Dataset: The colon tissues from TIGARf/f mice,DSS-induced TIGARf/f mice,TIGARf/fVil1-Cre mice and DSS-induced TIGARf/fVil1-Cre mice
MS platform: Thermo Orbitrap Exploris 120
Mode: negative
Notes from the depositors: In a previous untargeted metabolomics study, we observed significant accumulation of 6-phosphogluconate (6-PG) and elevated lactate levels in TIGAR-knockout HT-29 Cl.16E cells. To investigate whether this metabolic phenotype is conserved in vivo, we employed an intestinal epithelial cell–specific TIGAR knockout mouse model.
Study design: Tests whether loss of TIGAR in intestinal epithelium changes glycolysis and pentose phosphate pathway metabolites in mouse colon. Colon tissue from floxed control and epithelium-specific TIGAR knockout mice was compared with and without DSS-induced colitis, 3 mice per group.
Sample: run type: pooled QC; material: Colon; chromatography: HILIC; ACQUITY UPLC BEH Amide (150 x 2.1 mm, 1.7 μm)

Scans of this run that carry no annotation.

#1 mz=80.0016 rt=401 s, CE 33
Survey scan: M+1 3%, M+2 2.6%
80.002 999
58.663 16
56.882 17
53.420 18

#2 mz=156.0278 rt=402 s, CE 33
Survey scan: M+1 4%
156.030 75
74.025 999
61.971 22
59.014 82

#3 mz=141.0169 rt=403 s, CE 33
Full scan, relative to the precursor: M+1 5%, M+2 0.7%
141.017 82
59.014 999

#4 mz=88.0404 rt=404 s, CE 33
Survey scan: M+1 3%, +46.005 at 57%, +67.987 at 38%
88.040 999
76.383 15
52.294 16

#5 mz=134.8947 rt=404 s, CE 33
134.895 999
117.021 20
108.032 265
99.926 28
93.021 172
75.009 107
66.010 285
65.015 23

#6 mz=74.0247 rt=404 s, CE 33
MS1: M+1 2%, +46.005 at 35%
74.025 999

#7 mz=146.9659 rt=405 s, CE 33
146.966 113
61.988 999

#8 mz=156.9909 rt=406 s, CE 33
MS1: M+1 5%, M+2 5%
156.991 24
112.922 189
59.014 999

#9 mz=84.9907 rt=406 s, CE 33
84.991 999
57.993 76

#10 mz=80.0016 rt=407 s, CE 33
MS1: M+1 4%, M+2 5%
80.002 999
77.401 113

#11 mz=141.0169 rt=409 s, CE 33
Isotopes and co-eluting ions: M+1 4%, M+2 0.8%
141.017 96
59.014 999

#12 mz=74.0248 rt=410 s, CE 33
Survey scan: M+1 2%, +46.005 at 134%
74.025 999
74.004 11

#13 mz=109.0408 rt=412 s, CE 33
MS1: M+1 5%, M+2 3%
109.041 999
67.030 819
66.010 587

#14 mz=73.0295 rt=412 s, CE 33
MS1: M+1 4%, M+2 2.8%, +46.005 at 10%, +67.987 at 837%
73.030 999
69.642 28
56.211 24
54.913 24

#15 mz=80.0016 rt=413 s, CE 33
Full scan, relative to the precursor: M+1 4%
80.002 999
68.305 22
59.493 18
57.588 20
50.042 19

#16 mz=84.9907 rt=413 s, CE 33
84.991 999
57.993 79

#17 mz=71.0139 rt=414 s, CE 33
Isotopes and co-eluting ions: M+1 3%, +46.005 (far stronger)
71.014 999
62.556 125

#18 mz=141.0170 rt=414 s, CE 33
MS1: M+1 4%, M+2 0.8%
141.017 90
59.014 999

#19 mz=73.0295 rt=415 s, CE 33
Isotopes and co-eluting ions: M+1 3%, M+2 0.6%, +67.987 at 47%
59.705 999
50.831 999

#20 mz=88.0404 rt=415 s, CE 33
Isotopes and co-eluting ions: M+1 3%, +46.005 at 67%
88.040 999

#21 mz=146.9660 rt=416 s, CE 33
146.966 121
61.988 999

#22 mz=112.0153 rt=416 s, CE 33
112.015 999
104.000 42
68.996 387
68.002 60
56.034 47

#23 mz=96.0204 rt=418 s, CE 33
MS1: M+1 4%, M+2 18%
96.020 999
76.867 44

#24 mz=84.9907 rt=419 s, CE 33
84.991 999
79.974 20
57.993 103
57.035 21

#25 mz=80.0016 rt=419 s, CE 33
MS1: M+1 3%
80.002 999
58.394 19
55.870 19

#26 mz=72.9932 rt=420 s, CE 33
73.030 999
72.993 58

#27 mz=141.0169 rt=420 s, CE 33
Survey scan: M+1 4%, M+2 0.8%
141.017 90
59.014 999

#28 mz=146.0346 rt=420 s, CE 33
146.035 389
129.039 43
128.055 151
119.024 69
118.016 34
110.044 46
92.013 33
66.010 157
61.988 999

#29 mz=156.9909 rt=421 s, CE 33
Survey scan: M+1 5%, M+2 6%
156.992 33
112.923 190
59.014 999

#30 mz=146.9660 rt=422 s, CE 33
146.966 124
61.988 999

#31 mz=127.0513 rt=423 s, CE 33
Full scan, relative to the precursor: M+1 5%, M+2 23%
127.051 700
59.014 999

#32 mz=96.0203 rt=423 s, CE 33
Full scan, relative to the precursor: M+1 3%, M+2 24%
96.020 999
58.230 49
56.653 47

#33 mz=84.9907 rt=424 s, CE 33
84.991 999
57.993 171

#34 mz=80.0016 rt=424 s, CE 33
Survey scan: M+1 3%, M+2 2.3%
80.002 999
73.093 18
56.645 22
50.157 18

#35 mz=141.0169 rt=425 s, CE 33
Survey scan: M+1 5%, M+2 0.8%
141.017 99
59.014 999

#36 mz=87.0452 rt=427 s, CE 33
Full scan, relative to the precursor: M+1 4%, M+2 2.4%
87.045 999
70.562 207
61.375 192

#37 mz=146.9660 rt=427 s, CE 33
146.966 119
61.988 999

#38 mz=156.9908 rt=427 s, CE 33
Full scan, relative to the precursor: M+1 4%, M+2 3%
156.990 42
112.923 227
59.014 999

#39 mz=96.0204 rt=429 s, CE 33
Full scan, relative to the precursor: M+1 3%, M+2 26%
96.020 999
71.713 30
55.321 40

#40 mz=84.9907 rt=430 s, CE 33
84.991 999
57.993 58
56.988 20

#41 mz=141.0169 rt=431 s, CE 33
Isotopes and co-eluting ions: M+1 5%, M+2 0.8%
141.017 93
59.014 999

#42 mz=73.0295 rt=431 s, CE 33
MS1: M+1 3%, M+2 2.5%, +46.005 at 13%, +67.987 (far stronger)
53.483 999

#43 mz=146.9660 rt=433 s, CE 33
146.966 118
61.988 999

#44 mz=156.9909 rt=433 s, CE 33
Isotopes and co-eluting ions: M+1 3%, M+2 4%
156.990 35
112.922 209
59.014 999

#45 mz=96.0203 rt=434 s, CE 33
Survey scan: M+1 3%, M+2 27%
96.020 999
93.702 38
56.528 37
55.318 42

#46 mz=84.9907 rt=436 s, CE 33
84.991 999
57.994 56

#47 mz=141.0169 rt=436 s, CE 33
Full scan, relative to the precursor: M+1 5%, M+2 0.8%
141.017 93
59.014 999

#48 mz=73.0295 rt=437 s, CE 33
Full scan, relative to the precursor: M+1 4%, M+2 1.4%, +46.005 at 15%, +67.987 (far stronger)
66.033 842
57.994 999
55.465 907

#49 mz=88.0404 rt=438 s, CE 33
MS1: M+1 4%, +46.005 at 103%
88.040 999
61.630 37

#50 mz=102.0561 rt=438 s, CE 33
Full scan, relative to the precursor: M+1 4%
102.056 999
84.045 5

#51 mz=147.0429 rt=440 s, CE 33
129.039 763
119.024 36
103.060 999
102.056 289
85.030 31
61.988 87

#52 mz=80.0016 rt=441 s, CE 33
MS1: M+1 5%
80.002 999
69.458 20
56.021 19
52.361 16

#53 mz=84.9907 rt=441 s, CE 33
84.991 999
57.993 71

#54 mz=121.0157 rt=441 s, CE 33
121.016 999
109.142 25
103.863 25
94.024 58
93.021 31
78.967 33
66.010 27

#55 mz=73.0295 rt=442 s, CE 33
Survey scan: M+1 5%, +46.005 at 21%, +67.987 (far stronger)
51.452 999

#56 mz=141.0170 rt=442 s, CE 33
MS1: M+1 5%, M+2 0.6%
141.017 89
59.014 999

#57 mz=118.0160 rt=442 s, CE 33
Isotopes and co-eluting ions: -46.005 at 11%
118.016 999
100.926 50
90.010 220
74.025 74

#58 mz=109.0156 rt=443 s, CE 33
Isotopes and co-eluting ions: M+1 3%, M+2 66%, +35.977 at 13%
109.016 999
66.010 62

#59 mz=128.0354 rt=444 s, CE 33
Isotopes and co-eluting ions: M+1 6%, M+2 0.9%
128.035 999
85.029 16

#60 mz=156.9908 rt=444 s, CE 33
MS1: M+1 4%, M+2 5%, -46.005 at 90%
156.991 24
112.923 222
59.014 999

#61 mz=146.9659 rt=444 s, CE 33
146.966 120
61.988 999

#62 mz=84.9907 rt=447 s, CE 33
84.991 999
65.975 19
57.993 73

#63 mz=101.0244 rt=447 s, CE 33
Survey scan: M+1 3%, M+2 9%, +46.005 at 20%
101.024 515
57.035 999

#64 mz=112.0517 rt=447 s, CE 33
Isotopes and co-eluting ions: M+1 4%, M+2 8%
112.052 999
68.996 168

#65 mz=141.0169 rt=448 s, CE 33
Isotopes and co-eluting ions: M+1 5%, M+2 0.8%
141.017 101
59.014 999

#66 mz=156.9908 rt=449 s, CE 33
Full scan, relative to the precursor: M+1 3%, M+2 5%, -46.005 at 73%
156.990 35
112.922 212
59.014 999

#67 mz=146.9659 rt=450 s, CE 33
146.966 120
61.988 999

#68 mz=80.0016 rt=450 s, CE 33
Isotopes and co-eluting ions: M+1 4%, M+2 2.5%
80.002 999
72.354 28

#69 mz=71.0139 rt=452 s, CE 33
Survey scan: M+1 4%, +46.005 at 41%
71.014 999
63.955 89

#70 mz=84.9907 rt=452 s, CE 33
84.991 999
57.993 84

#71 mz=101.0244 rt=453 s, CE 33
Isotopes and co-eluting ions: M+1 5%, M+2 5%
101.025 415
57.035 999

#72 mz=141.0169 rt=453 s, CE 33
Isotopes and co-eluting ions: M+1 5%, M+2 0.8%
141.017 95
59.014 999

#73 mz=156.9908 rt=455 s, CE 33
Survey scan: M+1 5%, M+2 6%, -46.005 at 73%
156.990 31
114.934 23
112.923 236
59.014 999

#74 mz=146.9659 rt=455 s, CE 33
146.966 123
61.988 999
